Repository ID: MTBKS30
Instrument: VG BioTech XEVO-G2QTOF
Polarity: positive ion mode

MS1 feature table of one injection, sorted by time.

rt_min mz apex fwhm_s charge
6.14 169.977 2.5e2 2 -
6.14 525.222 2.2e2 2 -
6.14 213.146 1.5e2 3 -
6.15 284.179 1.7e2 1 -
6.15 485.253 1.4e2 2 -
6.15 530.314 2.2e2 3 -
6.15 533.326 2.2e2 1 -
6.15 553.255 1.3e2 1 -
6.15 470.268 2.2e2 2 -
6.15 135.119 1.4e2 4 -
6.15 102.034 1.6e2 1 -
6.16 186.955 1.8e2 3 -
6.16 223.988 1.7e2 2 -
6.16 451.257 1.5e2 3 -
6.17 625.211 1.7e2 3 -
6.17 139.109 1.2e2 4 -
6.17 130.050 1.5e2 3 -
6.17 453.264 1.4e2 4 -
6.17 571.236 1.4e2 4 -
6.18 397.128 1.9e2 5 -
6.18 89.507 1.2e2 3 -
6.20 570.240 3.4e2 4 1
6.20 158.001 2.1e2 5 -
6.21 171.992 1.6e2 4 -
6.22 437.266 2.5e2 3 -
6.22 171.138 2.4e2 4 -
6.22 535.238 2.9e2 5 -
6.22 367.161 1.8e2 3 -
6.22 505.231 1.7e2 2 -
6.22 90.509 1.6e2 3 -
6.22 141.983 1.4e2 5 -
6.22 533.207 3.3e2 4 -
6.22 517.219 1.2e2 4 -
6.23 224.167 1.7e2 2 -
6.23 451.248 1.5e2 2 -
6.23 607.183 1.3e2 2 -
6.23 453.255 3.2e2 2 -
6.24 534.220 1.5e2 2 -
6.25 435.241 2.9e2 3 -
6.25 515.206 2.4e2 3 -
6.25 367.154 1.6e2 2 -
6.25 171.145 1.5e2 2 -
6.25 1138.498 1.5e2 3 -
6.26 1138.473 3.9e2 3 1
6.26 1137.472 2.3e2 4 -
6.26 417.244 2.1e2 3 -
6.26 1039.507 1.7e2 3 1
6.26 425.273 1.3e2 2 -
6.26 453.270 2.6e2 4 -
6.26 365.138 1.9e2 3 -
6.26 436.257 1.7e2 3 -
6.26 587.269 1.5e2 2 -
6.27 1057.530 3.2e2 2 -
6.28 586.265 2.5e2 3 -
6.28 600.282 2.8e2 2 -
6.28 548.321 1.4e2 2 -
6.29 549.205 2.9e2 4 -
6.29 447.219 2.1e2 2 -
6.30 111.521 1.9e2 1 -
6.30 185.152 1.5e2 1 -
6.30 171.993 1.4e2 3 -
6.30 600.307 3.2e2 3 -
6.30 549.224 2.9e2 4 -
6.30 123.082 2.7e2 1 -
6.30 586.276 1.3e2 2 -
6.31 128.954 2.4e2 2 -
6.31 363.126 2.0e2 2 -
6.31 505.191 1.8e2 1 -
6.32 153.127 3.8e2 2 -
6.32 567.224 2.1e2 4 -
6.32 197.155 2.0e2 4 -
6.32 113.017 1.3e2 4 -
6.33 110.020 2.9e2 5 -
6.33 112.517 1.8e2 5 -
6.33 239.162 1.3e2 3 -
6.33 295.225 2.9e2 7 -
6.33 471.282 3.4e2 1 -
6.33 186.959 1.8e2 3 -
6.33 567.237 1.5e2 3 -
6.33 199.989 1.3e2 3 -
6.33 169.118 1.3e2 3 -
6.33 188.961 1.3e2 2 -
6.34 507.311 1.6e2 3 -
6.34 453.265 2.7e2 6 1
6.37 190.958 2.0e2 3 -
6.37 209.149 1.4e2 3 -
6.37 241.181 1.2e2 3 -
6.37 471.271 3.0e2 3 -
6.37 171.101 1.9e2 3 -
6.37 90.506 2.2e2 5 -
6.37 153.125 2.1e2 4 -
6.38 267.176 3.4e2 2 -
6.38 433.231 2.9e2 2 -
6.38 163.041 1.8e2 3 -
6.38 171.147 1.8e2 3 -
6.38 533.332 1.6e2 1 -
6.38 452.252 2.5e2 3 -
6.38 158.001 1.6e2 7 -
6.38 186.981 1.2e2 2 -
6.39 613.299 2.8e2 2 -
6.39 293.211 2.8e2 4 -
6.39 275.199 1.6e2 2 -
6.39 433.250 1.6e2 2 -
6.39 265.157 2.0e2 3 -
6.39 434.245 1.7e2 1 -
6.39 182.988 1.5e2 2 -
6.39 184.978 1.3e2 1 -
6.40 415.229 3.3e2 2 -
6.40 525.220 2.0e2 2 -
6.40 128.949 1.9e2 9 -
6.40 515.215 1.6e2 1 -
6.40 135.115 1.3e2 1 -
6.40 532.315 2.9e2 1 -
6.40 169.976 2.8e2 14 -
6.40 470.259 2.4e2 2 -
6.40 199.987 1.5e2 1 -
6.40 149.931 1.2e2 1 -
6.41 186.959 1.3e2 1 -
6.41 526.220 1.2e2 3 -
6.41 171.139 1.5e2 2 -
6.41 525.211 1.5e2 2 -
6.41 530.315 1.4e2 3 -
6.41 742.383 1.3e2 3 -
6.41 433.239 4.0e2 3 1
6.41 452.247 3.3e2 1 -
6.41 154.990 1.4e2 1 -
6.42 293.215 2.3e2 1 -
6.42 149.933 1.3e2 1 -
6.42 139.988 2.1e2 2 -
6.42 223.168 1.2e2 2 -
6.43 453.256 1.9e2 1 -
6.43 469.252 2.7e2 2 -
6.43 163.037 2.3e2 3 -
6.43 295.230 2.4e2 1 -
6.43 171.138 2.2e2 1 -
6.43 580.323 1.4e2 2 -
6.43 186.979 1.2e2 4 -
6.44 147.931 1.6e2 10 -
6.44 224.167 1.2e2 4 -
6.44 533.223 1.2e2 1 -
6.44 90.507 2.7e2 3 -
6.44 504.304 1.8e2 2 -
6.44 246.152 1.6e2 3 -
6.44 153.127 3.7e2 4 -
6.44 111.519 2.1e2 2 -
6.45 680.395 1.5e2 2 -
6.45 423.280 1.3e2 2 -
6.45 149.929 1.3e2 3 -
6.45 453.262 1.9e2 1 -
6.45 515.217 3.2e2 2 1
6.46 295.225 2.2e2 3 -
6.46 110.019 3.1e2 5 -
6.46 130.966 2.6e2 4 -
6.46 156.991 2.1e2 4 -
6.47 135.118 1.6e2 3 -
6.47 223.170 1.4e2 2 -
6.47 199.991 1.2e2 2 -
6.47 112.517 1.7e2 1 -
6.47 199.181 1.4e2 1 -
6.48 158.001 1.6e2 4 -
6.48 171.995 1.6e2 1 -
6.48 184.985 3.1e2 2 -
6.48 147.933 1.3e2 2 -
6.48 469.254 1.8e2 5 -
6.48 246.154 1.7e2 2 -
6.48 151.033 1.2e2 2 -
6.49 111.522 3.0e2 2 -
6.49 169.091 1.9e2 1 -
6.49 186.958 1.8e2 5 -
6.49 154.990 1.7e2 3 -
6.49 188.953 1.4e2 5 -
6.49 195.993 1.4e2 2 -
6.49 183.140 1.2e2 3 -
6.49 90.504 2.1e2 1 -
6.49 158.005 1.3e2 7 -
6.50 455.287 1.9e2 5 -
6.50 130.050 1.7e2 1 -
6.50 293.198 2.5e2 2 -
6.50 295.226 2.1e2 4 -
6.50 223.990 1.7e2 2 -
6.50 156.988 1.3e2 4 -
6.50 267.175 3.0e2 3 -
6.50 128.953 2.5e2 2 -
6.51 532.328 1.2e2 4 -
6.51 417.238 2.2e2 3 -
6.51 527.246 2.2e2 4 -
6.51 535.242 1.3e2 3 -
6.52 455.272 2.5e2 3 -
6.52 469.266 2.2e2 3 -
6.52 130.967 2.0e2 3 -
6.52 125.095 1.8e2 3 -
6.52 224.169 1.5e2 4 -
6.52 534.343 3.5e2 5 -
6.52 293.189 3.5e2 3 -
6.52 553.250 2.6e2 3 -
6.52 253.182 1.3e2 4 -
6.52 143.070 1.2e2 3 -
6.55 89.505 2.4e2 3 -
6.55 112.516 1.8e2 3 -
6.55 171.146 1.7e2 3 -
6.55 437.268 1.6e2 4 -
6.55 517.329 1.2e2 3 -
6.55 295.235 1.2e2 5 -
6.55 113.016 1.7e2 5 -
6.55 959.580 1.4e2 1 -
6.55 197.153 1.3e2 6 -
6.55 509.212 1.2e2 3 -
6.56 509.235 2.2e2 3 -
6.56 165.985 1.4e2 1 -
6.56 185.156 1.3e2 4 -
6.56 140.995 1.3e2 3 -
6.57 169.083 1.5e2 2 -
6.57 149.933 1.2e2 2 -
6.57 516.331 3.0e2 4 -
6.57 153.127 2.9e2 4 -
6.57 128.949 1.9e2 4 -
6.58 184.982 2.3e2 7 -
6.58 199.172 1.6e2 2 -
6.58 190.956 1.3e2 3 -
6.59 158.001 1.8e2 6 -
6.59 199.987 1.5e2 3 -
6.59 223.171 1.4e2 2 -
6.60 186.955 2.3e2 3 -
6.60 493.181 1.7e2 2 -
6.60 182.960 1.4e2 4 -
6.60 182.987 1.2e2 4 -
6.60 91.502 1.4e2 2 -
6.60 139.984 1.3e2 2 -
6.61 169.978 3.1e2 8 -
6.61 130.965 1.6e2 1 -
6.61 142.124 1.3e2 3 -
6.61 167.143 1.3e2 2 -
6.61 90.501 1.6e2 1 -
6.61 91.507 1.3e2 2 -
6.62 111.519 1.6e2 2 -
6.62 102.034 1.9e2 2 -
6.62 439.279 1.8e2 3 -
6.62 334.293 1.4e2 2 -
6.63 224.167 2.7e2 2 -
6.63 365.143 2.3e2 2 -
6.63 469.251 1.6e2 4 -
6.63 349.178 2.0e2 1 -
6.63 149.929 1.3e2 3 -
6.63 533.216 3.4e2 1 -
6.64 471.273 2.6e2 4 -
6.64 295.227 2.2e2 4 -
6.64 365.149 1.7e2 3 -
6.64 130.963 1.7e2 2 -
6.64 91.504 1.5e2 2 -
6.64 156.991 1.4e2 3 -
6.65 451.251 3.0e2 4 -
6.65 435.251 2.6e2 3 -
6.65 514.318 2.1e2 2 -
6.65 267.176 2.0e2 3 -
6.65 139.111 1.6e2 4 -
6.65 283.170 3.8e2 3 -
6.65 488.312 1.3e2 1 -
6.65 171.151 2.0e2 2 -
6.65 488.292 1.5e2 3 -
6.65 433.236 1.4e2 2 -
6.65 171.099 1.3e2 2 -
6.66 552.235 3.9e2 2 1
6.66 551.220 3.4e2 2 -
6.66 130.966 2.0e2 5 -
6.66 184.983 2.8e2 2 -
6.66 293.218 1.3e2 2 -
6.67 454.268 1.6e2 2 -
6.67 113.016 1.5e2 1 -
6.67 153.126 3.3e2 2 -
6.67 169.982 1.5e2 3 -
6.67 417.238 1.4e2 2 -
6.67 112.518 1.3e2 4 -
6.68 516.325 1.7e2 3 -
6.68 293.207 1.7e2 1 -
6.68 224.160 1.3e2 2 -
6.69 111.521 2.8e2 3 -
6.69 163.039 2.4e2 1 -
6.69 533.207 1.9e2 2 -
6.69 766.397 2.9e2 1 -
6.69 188.957 2.1e2 1 -
6.69 171.142 1.8e2 4 -
6.69 293.215 1.4e2 5 -
6.69 141.983 1.4e2 4 -
6.69 149.932 1.2e2 6 -
6.69 199.176 2.1e2 1 -
6.69 295.225 1.7e2 6 -
6.69 186.979 1.4e2 3 -
6.70 749.379 3.6e2 4 -
6.70 186.956 2.2e2 5 -
6.70 504.287 2.0e2 3 -
6.70 532.322 1.9e2 3 -
6.70 767.399 1.6e2 3 -
6.70 140.995 1.3e2 5 -
6.70 154.988 1.2e2 6 -
6.71 551.223 2.8e2 2 -
6.71 405.277 1.8e2 4 -
6.73 184.986 2.9e2 3 -
6.73 766.408 2.9e2 1 -
6.73 139.984 1.8e2 4 -
6.74 130.962 1.8e2 2 -
6.74 183.137 1.2e2 5 -
6.74 199.166 1.5e2 4 -
6.74 536.330 1.3e2 2 -
6.75 169.090 2.7e2 2 -
6.75 190.957 1.8e2 4 -
6.75 182.986 1.4e2 1 -
6.76 564.348 2.8e2 3 -
6.76 557.235 1.2e2 2 -
6.77 269.190 1.3e2 1 -
6.77 455.281 2.5e2 1 -
6.77 315.194 2.3e2 3 -
6.77 485.248 1.6e2 1 -
6.77 435.253 1.2e2 1 -
6.77 450.234 2.8e2 2 -
6.77 267.177 2.6e2 2 -
6.77 431.221 2.6e2 1 -
6.77 536.319 2.5e2 1 -
6.77 169.976 2.4e2 2 -
6.77 128.949 2.0e2 2 -
6.77 501.289 1.7e2 3 -
6.77 147.932 1.4e2 2 -
6.77 89.506 1.3e2 1 -
6.78 90.503 1.8e2 1 -
6.78 113.016 1.6e2 2 -
6.78 195.994 1.4e2 2 -
6.78 171.991 1.2e2 2 -
6.78 186.983 1.9e2 2 -
6.78 153.120 1.6e2 2 -
6.78 284.171 1.5e2 2 -
6.78 431.233 1.4e2 2 -
6.78 130.963 1.3e2 2 -
6.79 158.001 2.4e2 2 -
6.79 525.237 1.7e2 1 -
6.80 467.244 3.2e2 3 1
6.80 501.280 2.4e2 2 -
6.80 186.960 1.3e2 2 -
6.80 295.231 1.3e2 2 -
6.80 438.271 1.7e2 2 -
6.81 112.518 1.7e2 2 -
6.81 130.966 2.4e2 4 -
6.81 433.230 2.0e2 2 -
6.81 140.996 1.2e2 2 -
6.82 451.239 2.6e2 4 -
6.82 188.960 1.9e2 2 -
6.82 171.150 1.4e2 3 -
6.82 223.989 1.3e2 5 -
6.82 269.184 3.4e2 2 -
6.82 153.127 2.1e2 2 -
6.82 163.038 1.7e2 2 -
6.82 527.250 1.4e2 1 -
6.83 454.285 1.5e2 2 -
6.83 190.955 1.3e2 2 -
6.83 490.327 2.3e2 2 -
6.83 454.260 1.8e2 3 -
6.84 527.228 2.7e2 2 -
6.84 295.225 1.9e2 3 -
6.84 506.306 1.8e2 10 -
6.84 417.233 1.5e2 2 -
6.84 435.264 2.9e2 1 -
6.84 102.033 2.1e2 4 -
6.84 490.314 1.7e2 2 -
6.84 184.989 1.5e2 6 -
6.84 155.109 1.5e2 3 -
6.84 195.994 1.6e2 2 -
6.84 199.986 1.4e2 13 -
6.85 211.168 2.2e2 4 -
6.85 156.994 1.3e2 6 -
6.87 995.539 3.3e2 7 -
6.87 567.226 1.9e2 9 -
6.92 305.119 3.4e2 7 -
6.92 171.078 2.6e2 6 -
6.92 518.311 2.2e2 6 -
6.92 285.601 1.5e2 8 -
6.92 990.556 1.5e2 6 -
6.94 415.219 2.6e2 7 -
6.94 509.249 2.2e2 9 -
6.94 153.125 1.3e2 7 -
6.97 452.259 3.2e2 2 -
6.97 167.142 1.8e2 7 -
6.99 158.003 1.3e2 4 -
6.99 470.268 3.8e2 3 -
7.00 171.994 1.3e2 4 -
7.00 223.064 1.3e2 3 -
7.00 441.294 2.5e2 3 -
7.00 451.237 2.1e2 3 -
7.00 156.995 1.4e2 4 -
7.03 488.296 3.8e2 4 -
7.03 453.265 3.4e2 3 -
7.03 442.306 2.2e2 4 -
7.03 113.016 2.1e2 3 -
7.03 188.958 1.7e2 4 -
7.03 102.035 1.4e2 5 -
7.03 147.115 1.3e2 12 -
7.03 471.282 3.0e2 4 1
7.03 171.149 1.9e2 3 -
7.04 324.211 2.2e2 3 -
7.04 91.503 1.5e2 7 -
7.04 451.257 1.4e2 1 -
7.04 163.039 3.1e2 1 -
7.04 183.135 2.3e2 1 -
